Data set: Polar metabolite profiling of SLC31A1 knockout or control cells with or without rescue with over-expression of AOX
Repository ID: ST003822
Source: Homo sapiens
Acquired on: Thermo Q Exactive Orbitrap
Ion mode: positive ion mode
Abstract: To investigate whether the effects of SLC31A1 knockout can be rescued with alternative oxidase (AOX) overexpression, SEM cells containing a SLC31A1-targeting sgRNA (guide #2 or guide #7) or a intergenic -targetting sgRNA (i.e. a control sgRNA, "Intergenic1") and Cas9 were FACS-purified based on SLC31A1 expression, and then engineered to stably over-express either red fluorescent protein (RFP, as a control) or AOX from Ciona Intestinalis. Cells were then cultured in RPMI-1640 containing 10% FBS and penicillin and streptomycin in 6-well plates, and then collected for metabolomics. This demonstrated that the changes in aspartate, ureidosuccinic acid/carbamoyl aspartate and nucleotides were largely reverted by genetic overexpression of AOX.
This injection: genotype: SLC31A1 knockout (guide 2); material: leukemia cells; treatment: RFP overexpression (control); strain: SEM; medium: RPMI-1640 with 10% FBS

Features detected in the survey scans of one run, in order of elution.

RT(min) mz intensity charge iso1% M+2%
6.88 187.108 1.6e5 - - -
6.88 152.057 1.6e5 - - -
6.88 217.118 1.5e5 - - -
6.88 161.092 1.4e5 - - -
6.88 194.092 1.3e5 - - -
6.88 121.063 1.2e5 - - -
6.88 408.112 1.1e5 - - -
6.88 412.144 1.1e5 - - -
6.88 241.082 1.1e5 - - -
6.88 297.107 9.9e4 - - -
6.88 424.144 9.7e4 - - -
6.88 188.055 9.1e4 - - -
6.88 510.145 8.8e4 - - -
6.88 329.097 8.7e4 - - -
6.88 158.045 7.7e4 - - -
6.88 329.060 7.4e4 - - -
6.88 335.107 7.1e4 - - -
6.88 268.093 7.0e4 - - -
6.88 246.097 6.1e4 - - -
6.88 255.061 5.8e4 - - -
6.88 151.050 5.8e4 - - -
6.88 135.055 5.8e4 - - -
6.88 292.102 5.5e4 - - -
6.88 601.333 5.2e4 - - -
6.90 274.080 3.5e5 - - -
6.90 386.118 3.4e5 1 21 -
6.90 116.065 3.1e5 - - -
6.90 320.077 3.1e5 - - -
6.90 282.083 2.4e5 - - -
6.90 325.063 2.1e5 - - -
6.90 341.096 1.6e5 - - -
6.90 205.118 1.4e5 - - -
6.90 123.097 1.3e5 - - -
6.90 172.024 1.2e5 - - -
6.90 538.005 1.1e5 - - -
6.90 298.052 8.1e4 - - -
6.90 288.071 8.1e4 - - -
6.90 326.107 8.0e4 - - -
6.90 369.091 7.7e4 - - -
6.90 186.040 6.6e4 - - -
6.90 404.128 6.6e4 - - -
6.90 198.076 6.4e4 - - -
6.90 410.128 6.3e4 - - -
6.90 385.072 6.1e4 - - -
6.90 361.075 6.1e4 - - -
6.90 296.087 5.1e4 - - -
6.93 154.050 1.6e5 - - -
6.93 305.097 1.5e5 - - -
6.93 272.076 1.4e5 - - -
6.93 463.088 1.3e5 - - -
6.93 297.118 9.9e4 - - -
6.93 409.084 9.3e4 - - -
6.93 155.010 9.3e4 - - -
6.93 318.080 8.5e4 - - -
6.93 328.113 7.1e4 - - -
6.93 229.118 6.9e4 - - -
6.93 426.123 6.8e4 - - -
6.93 412.097 6.4e4 - - -
6.95 302.097 3.7e5 - - -
6.95 160.133 2.8e5 - - -
6.95 129.102 2.8e5 - - -
6.95 116.064 2.1e5 - - -
6.95 299.084 1.1e5 - - -
6.95 373.074 8.1e4 - - -
6.95 238.092 5.9e4 - - -
6.95 540.093 5.0e4 - - -
6.98 297.068 3.2e5 - - -
6.98 339.128 2.3e5 - - -
6.98 380.090 1.5e5 - - -
6.98 116.057 1.0e5 - - -
6.98 417.065 7.5e4 - - -
6.98 260.124 6.9e4 - - -
6.98 329.086 6.5e4 - - -
6.98 206.066 6.2e4 - - -
7.00 156.102 3.2e5 - - -
7.00 279.058 1.4e5 - - -
7.00 116.080 1.1e5 - - -
7.00 117.076 1.1e5 - - -
7.00 171.096 1.0e5 - - -
7.00 404.117 9.2e4 - - -
7.00 225.135 8.8e4 - - -
7.00 170.045 7.5e4 - - -
7.00 275.124 6.7e4 - - -
7.00 300.118 6.1e4 - - -
7.03 321.128 4.2e5 - - -
7.03 116.037 3.4e5 - - -
7.03 121.087 8.5e4 - - -
7.03 159.185 7.7e4 - - -
7.03 193.061 7.3e4 - - -
7.03 154.044 6.8e4 - - -
7.03 288.118 6.5e4 - - -
7.05 121.081 4.4e5 - - -
7.05 165.113 3.8e5 - - -
7.05 176.092 2.1e5 - - -
7.05 183.029 1.7e5 - - -
7.05 246.145 1.3e5 - - -
7.05 166.050 9.3e4 - - -
7.05 485.070 7.6e4 - - -
7.05 334.112 7.2e4 - - -
7.05 293.086 6.0e4 - - -
7.05 202.180 5.9e4 - - -
7.05 344.057 4.7e4 - - -
7.08 263.061 2.0e5 - - -
7.08 372.138 1.7e5 - - -
7.08 263.064 1.6e5 - - -
7.08 208.075 1.6e5 - - -
7.08 389.121 1.2e5 - - -
7.08 332.144 1.1e5 - - -
7.08 244.093 1.0e5 - - -
7.08 219.019 8.5e4 - - -
7.08 376.094 6.6e4 - - -
7.08 181.050 5.6e4 - - -
7.08 199.060 5.4e4 - - -
7.10 308.133 3.2e5 - - -
7.10 648.190 1.2e5 - - -
7.10 436.107 9.8e4 - - -
7.10 172.116 8.8e4 - - -
7.10 149.044 7.6e4 - - -
7.10 114.055 7.1e4 - - -
7.10 160.097 6.0e4 - - -
7.10 310.175 4.5e4 - - -
7.13 141.018 1.7e5 - - -
7.13 279.071 1.6e5 - - -
7.13 555.110 1.5e5 - - -
7.13 179.034 1.1e5 - - -
7.13 490.154 1.1e5 - - -
7.13 327.070 7.5e4 - - -
7.13 279.158 7.4e4 - - -
7.13 499.066 7.2e4 - - -
7.15 197.044 4.1e5 - - -
7.15 390.119 4.0e5 - - -
7.15 246.061 2.3e5 - - -
7.15 289.072 1.5e5 - - -
7.15 175.071 1.1e5 - - -
7.15 116.085 1.0e5 - - -
7.15 323.079 6.6e4 - - -
7.15 131.081 6.2e4 - - -
7.18 241.154 3.4e5 - - -
7.18 209.044 2.0e5 - - -
7.18 211.071 1.4e5 - - -
7.18 230.140 1.2e5 - - -
7.18 462.160 1.2e5 - - -
7.18 399.068 1.0e5 - - -
7.18 301.031 7.7e4 - - -
7.18 179.081 7.3e4 - - -
7.18 208.154 7.0e4 - - -
7.18 342.128 6.7e4 - - -
7.18 284.087 6.5e4 - - -
7.18 265.103 6.4e4 - - -
7.18 269.113 6.2e4 - - -
7.18 80.049 6.1e4 - - -
7.18 273.120 5.9e4 - - -
7.18 313.142 5.8e4 - - -
7.18 398.127 5.7e4 - - -
7.18 309.136 4.8e4 - - -
7.20 155.034 1.1e5 - - -
7.20 533.131 7.6e4 - - -
7.23 225.072 3.6e5 - - -
7.23 230.066 2.7e5 - - -
7.23 169.061 1.1e5 - - -
7.23 113.023 1.1e5 - - -
7.23 173.044 1.1e5 - - -
7.23 348.100 8.0e4 - - -
7.23 263.057 7.5e4 - - -
7.23 110.060 6.7e4 - - -
7.25 444.148 4.1e5 1 25 -
7.25 428.091 2.9e5 - - -
7.25 144.096 9.3e4 - - -
7.25 144.138 9.2e4 - - -
7.28 191.105 4.0e5 - - -
7.28 190.035 2.8e5 - - -
7.28 222.116 2.3e5 - - -
7.28 147.044 2.1e5 - - -
7.28 189.123 1.9e5 - - -
7.28 367.048 1.8e5 - - -
7.28 319.063 1.7e5 - - -
7.28 296.131 1.2e5 - - -
7.28 167.105 9.8e4 - - -
7.28 377.087 8.4e4 - - -
7.28 319.076 7.8e4 - - -
7.28 205.118 7.4e4 - - -
7.28 144.029 7.0e4 - - -
7.28 138.102 6.5e4 - - -
7.28 198.076 6.3e4 - - -
7.28 89.071 4.6e4 - - -
7.30 156.075 3.2e5 - - -
7.30 347.096 3.0e5 - - -
7.30 119.049 2.3e5 - - -
7.30 148.087 1.6e5 - - -
7.30 345.080 1.5e5 - - -
7.30 150.102 1.5e5 - - -
7.30 322.102 1.3e5 - - -
7.30 207.124 6.7e4 - - -
7.30 154.097 5.9e4 - - -
7.30 188.071 5.2e4 - - -
7.33 123.079 2.9e5 - - -
7.33 128.071 2.9e5 - - -
7.33 389.030 1.2e5 - - -
7.33 318.117 1.1e5 - - -
7.33 118.065 9.1e4 - - -
